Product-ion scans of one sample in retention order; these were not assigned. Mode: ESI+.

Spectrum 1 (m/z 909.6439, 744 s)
dominant [50-100%]: 909.650
minor [5-20%]: 226.952, 330.238, 519.253
trace [0-5%]: 160.017, 264.921, 430.895, 431.302, 432.270, 433.309, 465.218, 519.346, 779.430, 826.952

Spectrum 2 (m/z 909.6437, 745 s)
dominant [50-100%]: 909.640
major [20-50%]: 226.949
minor [5-20%]: 226.855, 234.991, 329.236, 395.196, 414.214, 430.917, 465.218, 507.118, 539.389, 586.385, 588.861, 905.886

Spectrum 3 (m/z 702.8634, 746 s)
dominant [50-100%]: 226.951
major [20-50%]: 158.962
minor [5-20%]: 139.066, 161.976, 207.138, 229.972, 299.060, 318.169, 329.239, 352.909, 362.993, 519.259, 566.110, 700.476

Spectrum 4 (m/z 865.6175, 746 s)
dominant [50-100%]: 865.620
trace [0-5%]: 172.116, 226.949, 320.870, 365.154, 456.851, 475.374, 484.268, 490.864, 528.284, 581.270, 608.035, 770.228, 863.589

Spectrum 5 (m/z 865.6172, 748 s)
dominant [50-100%]: 865.622
minor [5-20%]: 226.944, 227.074, 252.876, 304.182, 352.875, 354.897, 379.901, 388.858, 393.315, 458.741, 653.536, 830.557, 853.566

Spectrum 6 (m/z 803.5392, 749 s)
dominant [50-100%]: 413.266
major [20-50%]: 414.269
minor [5-20%]: 189.015, 301.140
trace [0-5%]: 226.949, 302.141, 415.270

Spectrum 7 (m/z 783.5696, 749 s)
dominant [50-100%]: 393.295
major [20-50%]: 413.266
minor [5-20%]: 226.950, 281.178, 301.142, 394.301, 395.302, 414.272, 415.280
trace [0-5%]: 223.192, 327.398, 329.274, 392.664, 781.519

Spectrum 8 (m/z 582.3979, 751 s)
dominant [50-100%]: 582.403
minor [5-20%]: 208.099, 339.134, 371.154, 433.086, 560.678, 573.260
trace [0-5%]: 174.942, 222.120, 330.228, 505.332, 516.384, 535.334, 563.264

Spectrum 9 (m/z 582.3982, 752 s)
dominant [50-100%]: 582.401
minor [5-20%]: 158.961, 180.070, 242.933, 257.127, 382.337, 389.276, 539.495, 579.338
trace [0-5%]: 302.041, 441.221, 546.410, 546.629, 574.891

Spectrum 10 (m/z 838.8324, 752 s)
dominant [50-100%]: 226.949
major [20-50%]: 158.965, 362.925, 430.913
minor [5-20%]: 148.017, 200.938, 221.225, 265.961, 294.942, 425.909, 430.294, 465.209, 735.946, 778.153

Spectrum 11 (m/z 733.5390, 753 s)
dominant [50-100%]: 733.542
minor [5-20%]: 226.948
trace [0-5%]: 109.098, 158.963, 198.967, 284.017, 329.252, 344.794, 352.196, 463.760, 580.574, 583.383, 642.542, 687.340

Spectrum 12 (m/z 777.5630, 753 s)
dominant [50-100%]: 777.570
major [20-50%]: 430.897
minor [5-20%]: 129.989, 158.962, 209.010, 226.950, 265.966, 362.912, 369.147, 369.208, 413.255, 465.205, 707.501, 770.626

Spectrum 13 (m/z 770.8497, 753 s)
dominant [50-100%]: 226.950
major [20-50%]: 158.965
minor [5-20%]: 201.225, 227.964, 294.940, 329.251, 330.217, 330.246, 364.926, 367.192, 413.255, 415.272, 438.495, 613.460

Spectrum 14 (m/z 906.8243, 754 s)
dominant [50-100%]: 226.952
major [20-50%]: 362.927
minor [5-20%]: 274.211, 283.257, 285.851, 301.212, 329.241, 334.932, 362.917, 397.225, 401.257, 430.914, 437.246, 641.936

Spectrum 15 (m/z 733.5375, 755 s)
dominant [50-100%]: 733.542
minor [5-20%]: 158.964, 226.948
trace [0-5%]: 163.006, 217.088, 220.069, 280.136, 331.165, 362.926, 395.275, 597.324, 605.755, 711.531, 730.510

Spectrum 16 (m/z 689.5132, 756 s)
dominant [50-100%]: 689.515
minor [5-20%]: 226.950
trace [0-5%]: 167.811, 265.956, 283.970, 340.958, 343.137, 430.154, 480.399, 518.095, 536.402, 652.381, 685.384, 686.917

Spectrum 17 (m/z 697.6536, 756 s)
dominant [50-100%]: 360.322
major [20-50%]: 361.321
minor [5-20%]: 160.029, 192.035, 226.952, 237.098, 249.276, 291.920, 306.283, 362.324, 362.834, 363.265, 404.241, 565.116

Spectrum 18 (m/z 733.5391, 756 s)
dominant [50-100%]: 733.540
minor [5-20%]: 142.044, 158.966, 206.159, 226.950, 227.969, 320.862, 329.233, 329.246, 330.241, 393.298, 394.298, 582.403, 655.333

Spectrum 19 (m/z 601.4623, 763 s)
dominant [50-100%]: 601.462
minor [5-20%]: 162.966, 178.998, 180.986, 194.997, 196.991, 210.997, 226.955, 477.251, 557.257, 557.675, 575.999, 586.406, 598.396

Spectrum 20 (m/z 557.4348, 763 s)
dominant [50-100%]: 557.434
minor [5-20%]: 513.954, 554.624
trace [0-5%]: 129.984, 226.955, 358.774, 382.189, 408.012, 532.349, 545.950, 551.703, 553.889, 554.365, 555.417

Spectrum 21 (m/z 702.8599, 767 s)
dominant [50-100%]: 226.952
major [20-50%]: 158.963
minor [5-20%]: 148.939, 196.008, 224.846, 227.952, 266.027, 281.120, 327.222, 565.372, 605.153, 684.796, 699.367, 700.429

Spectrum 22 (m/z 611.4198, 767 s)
dominant [50-100%]: 611.422
minor [5-20%]: 162.085, 226.951, 282.285, 283.254, 284.271, 285.263, 297.297, 320.852, 355.063, 576.386, 587.554, 608.762
trace [0-5%]: 174.979

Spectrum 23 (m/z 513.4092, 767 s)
dominant [50-100%]: 513.412
trace [0-5%]: 127.038, 133.914, 135.001, 169.030, 172.116, 208.860, 256.247, 304.120, 347.754, 359.291, 443.314, 484.851, 496.432

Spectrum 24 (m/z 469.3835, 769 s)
dominant [50-100%]: 469.387
minor [5-20%]: 129.991, 172.122, 226.951
trace [0-5%]: 116.049, 121.921, 154.815, 217.881, 235.128, 301.212, 323.667, 430.179, 456.226, 457.263

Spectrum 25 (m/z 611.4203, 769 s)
dominant [50-100%]: 611.422
trace [0-5%]: 141.959, 164.949, 267.777, 283.263, 284.267, 311.289, 545.652, 558.648, 595.322, 600.705, 604.888, 605.231, 609.338

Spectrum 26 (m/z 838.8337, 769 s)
dominant [50-100%]: 226.949
major [20-50%]: 158.962, 362.923, 430.909
minor [5-20%]: 119.064, 135.008, 256.977, 294.940, 329.241, 431.923, 550.180, 636.938, 703.500, 836.562

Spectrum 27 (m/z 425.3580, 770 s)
dominant [50-100%]: 425.358
minor [5-20%]: 95.028, 95.094, 137.076, 172.986, 200.146, 205.012, 293.013, 307.141, 355.243, 362.406, 390.203, 415.264, 422.188

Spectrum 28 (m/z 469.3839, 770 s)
dominant [50-100%]: 469.388
minor [5-20%]: 116.050, 128.146, 129.989, 158.967, 172.129, 200.766, 224.112, 273.273, 284.987, 289.192, 330.246, 467.230, 467.365

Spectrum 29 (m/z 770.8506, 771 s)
dominant [50-100%]: 226.951
minor [5-20%]: 158.965, 200.946, 227.955, 244.728, 294.922, 362.928, 430.911, 459.168, 488.874, 541.420, 567.120, 667.372, 768.688

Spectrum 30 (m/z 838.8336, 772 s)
dominant [50-100%]: 158.963, 226.951, 362.924
major [20-50%]: 430.912
minor [5-20%]: 114.155, 210.774, 230.936, 265.972, 294.940, 312.859, 430.993, 498.901, 565.117, 593.818

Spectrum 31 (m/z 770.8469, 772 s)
dominant [50-100%]: 226.953
major [20-50%]: 158.965
minor [5-20%]: 153.045, 210.985, 345.182, 362.928, 430.928, 435.172, 437.175, 461.252, 461.859, 569.269, 727.236, 767.507

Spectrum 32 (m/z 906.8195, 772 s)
dominant [50-100%]: 158.961, 226.952
major [20-50%]: 294.939, 362.928, 430.916
minor [5-20%]: 147.065, 154.860, 201.242, 284.258, 298.912, 313.120, 571.855, 601.169, 634.884

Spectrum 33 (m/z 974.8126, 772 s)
dominant [50-100%]: 226.948
major [20-50%]: 158.962, 362.921, 430.912
minor [5-20%]: 228.956, 265.959, 364.934, 401.954, 498.895, 531.183, 566.897, 566.944, 568.903, 590.418

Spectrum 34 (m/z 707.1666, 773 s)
dominant [50-100%]: 707.169
minor [5-20%]: 98.928, 128.954, 179.966, 226.952, 242.935, 308.121, 345.009, 371.165, 540.249, 584.032, 619.920, 681.752, 705.413

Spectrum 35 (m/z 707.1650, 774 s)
dominant [50-100%]: 707.167
minor [5-20%]: 158.965, 226.949, 241.943, 242.916, 331.259, 341.018, 407.232, 602.365, 641.931, 665.789, 673.917, 685.087, 704.778

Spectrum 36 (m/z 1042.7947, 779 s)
dominant [50-100%]: 226.951
major [20-50%]: 158.964, 362.924, 430.913
minor [5-20%]: 129.991, 150.173, 363.934, 499.908, 531.106, 566.876, 576.362, 634.891, 651.873, 881.068

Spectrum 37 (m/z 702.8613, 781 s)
dominant [50-100%]: 226.953
major [20-50%]: 158.963
minor [5-20%]: 131.003, 159.966, 165.932, 185.885, 227.954, 264.924, 362.904, 421.198, 438.184, 577.705, 671.439, 702.866

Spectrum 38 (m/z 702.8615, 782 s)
dominant [50-100%]: 226.950
major [20-50%]: 158.963, 362.926
minor [5-20%]: 112.093, 187.836, 196.929, 240.093, 312.785, 359.298, 363.936, 585.433, 657.408, 699.994, 700.979

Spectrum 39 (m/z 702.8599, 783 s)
dominant [50-100%]: 226.949
major [20-50%]: 158.965
minor [5-20%]: 160.975, 227.942, 230.117, 230.972, 339.306, 357.281, 362.932, 430.911, 499.252, 515.204, 700.842, 700.958

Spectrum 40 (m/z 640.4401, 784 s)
dominant [50-100%]: 640.441
minor [5-20%]: 121.016, 179.006, 226.948, 265.965, 283.260, 287.155, 301.198, 306.938, 503.226, 579.338, 637.411, 638.381
trace [0-5%]: 371.165

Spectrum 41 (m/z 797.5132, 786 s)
dominant [50-100%]: 797.513
major [20-50%]: 519.289, 520.295
minor [5-20%]: 97.029, 135.118, 143.088, 184.977, 243.081, 262.230, 329.273, 335.262, 434.910, 468.349, 795.532

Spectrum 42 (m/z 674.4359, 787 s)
dominant [50-100%]: 640.441
major [20-50%]: 640.943
minor [5-20%]: 130.991, 151.147, 158.954, 197.967, 226.952, 265.964, 301.218, 641.457, 641.932, 652.757, 670.942, 671.432

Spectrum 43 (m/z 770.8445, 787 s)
dominant [50-100%]: 226.949
major [20-50%]: 158.962, 362.930
minor [5-20%]: 105.990, 129.993, 194.998, 224.774, 227.059, 227.957, 243.941, 294.938, 333.149, 336.262, 640.404

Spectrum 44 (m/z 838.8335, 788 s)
dominant [50-100%]: 226.950
major [20-50%]: 158.964, 362.928, 430.906
minor [5-20%]: 159.967, 161.023, 196.131, 200.005, 228.956, 269.871, 294.943, 401.947, 409.271, 498.900

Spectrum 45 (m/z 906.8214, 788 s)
dominant [50-100%]: 226.952, 362.926
major [20-50%]: 158.961
minor [5-20%]: 162.052, 183.060, 227.965, 283.258, 294.936, 311.291, 362.110, 430.907, 431.918, 498.902, 521.744

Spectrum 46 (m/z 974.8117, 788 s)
dominant [50-100%]: 226.951
major [20-50%]: 362.923, 430.914
minor [5-20%]: 158.970, 165.847, 294.943, 329.281, 403.289, 409.210, 498.892, 499.407, 566.892, 702.863, 757.417

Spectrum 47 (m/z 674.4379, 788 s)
dominant [50-100%]: 640.443, 640.937
major [20-50%]: 129.989, 158.959, 226.949, 265.965, 641.443
minor [5-20%]: 197.980, 259.914, 266.965, 362.944, 641.705, 641.886, 656.720

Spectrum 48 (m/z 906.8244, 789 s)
dominant [50-100%]: 226.954
major [20-50%]: 362.927, 430.914
minor [5-20%]: 123.852, 158.963, 159.971, 264.238, 294.935, 312.300, 498.905, 500.360, 570.899, 634.886, 837.587

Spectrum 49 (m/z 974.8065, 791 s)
dominant [50-100%]: 226.951
major [20-50%]: 158.965, 294.940, 362.926, 430.912, 498.907
minor [5-20%]: 209.260, 227.954, 253.882, 265.958, 279.983, 364.944, 428.933, 570.890

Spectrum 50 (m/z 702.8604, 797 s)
dominant [50-100%]: 158.964, 226.949
minor [5-20%]: 129.982, 159.962, 198.154, 227.956, 252.084, 362.937, 369.901, 550.223, 565.146, 633.478, 699.477, 700.553

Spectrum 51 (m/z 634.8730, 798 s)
dominant [50-100%]: 226.949
major [20-50%]: 158.963
minor [5-20%]: 162.994, 174.937, 228.953, 283.263, 294.941, 363.927, 468.276, 588.288, 588.703, 598.396, 598.893, 632.732

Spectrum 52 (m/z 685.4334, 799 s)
dominant [50-100%]: 685.436
major [20-50%]: 158.959
minor [5-20%]: 190.019, 226.949, 234.994, 559.365, 596.825, 597.963, 617.342, 649.326, 650.391, 655.951, 670.373, 683.365

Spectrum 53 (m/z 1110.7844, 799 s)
dominant [50-100%]: 226.951
major [20-50%]: 294.939, 362.923, 430.913
minor [5-20%]: 158.965, 186.182, 186.948, 190.967, 224.154, 265.966, 498.909, 500.968, 566.874, 702.883

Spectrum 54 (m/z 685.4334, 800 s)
dominant [50-100%]: 685.434
minor [5-20%]: 132.987, 220.140, 226.954, 244.118, 265.960, 287.155, 301.903, 433.256, 503.311, 637.371, 654.381, 665.763, 683.791

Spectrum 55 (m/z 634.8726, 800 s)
dominant [50-100%]: 226.952
major [20-50%]: 158.964
minor [5-20%]: 151.917, 228.951, 244.962, 312.849, 362.926, 589.698, 598.386, 598.882, 599.404, 630.635, 631.400, 632.651

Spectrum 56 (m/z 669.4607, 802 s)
dominant [50-100%]: 669.463
major [20-50%]: 226.949, 283.263, 311.293
minor [5-20%]: 139.006, 158.963, 176.840, 284.267, 285.266, 312.295, 313.302, 362.918, 640.449, 667.388

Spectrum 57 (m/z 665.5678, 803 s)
dominant [50-100%]: 283.259, 311.291
major [20-50%]: 145.099, 158.964, 189.909, 226.953, 232.102, 283.222, 284.273, 311.341, 312.290, 439.199, 495.293, 663.459

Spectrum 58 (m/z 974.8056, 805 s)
dominant [50-100%]: 226.950
major [20-50%]: 294.932, 362.921, 430.916
minor [5-20%]: 158.961, 373.946, 434.769, 437.841, 438.191, 448.935, 566.907, 579.343, 634.866, 702.896

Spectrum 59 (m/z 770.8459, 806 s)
dominant [50-100%]: 226.952
major [20-50%]: 158.965
minor [5-20%]: 109.080, 177.057, 184.891, 227.950, 294.935, 313.945, 316.217, 362.924, 414.097, 430.921, 669.966, 707.529

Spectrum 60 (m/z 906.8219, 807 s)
dominant [50-100%]: 226.950, 362.923
major [20-50%]: 430.913
minor [5-20%]: 154.962, 158.963, 197.972, 200.949, 227.060, 227.954, 265.963, 294.940, 363.918, 498.897, 859.503

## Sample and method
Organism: Psychotria acuminata
Mass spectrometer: impact
Preparation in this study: Plant extracts analysed at 10x, 20x or 100x dilution by LC-MS/MS on a Bruker impact QTOF.
Dose: 100x dilution
Material: plant extract
Dataset: Psychotria Plant Extracts
Keywords: Psychotria, Plant
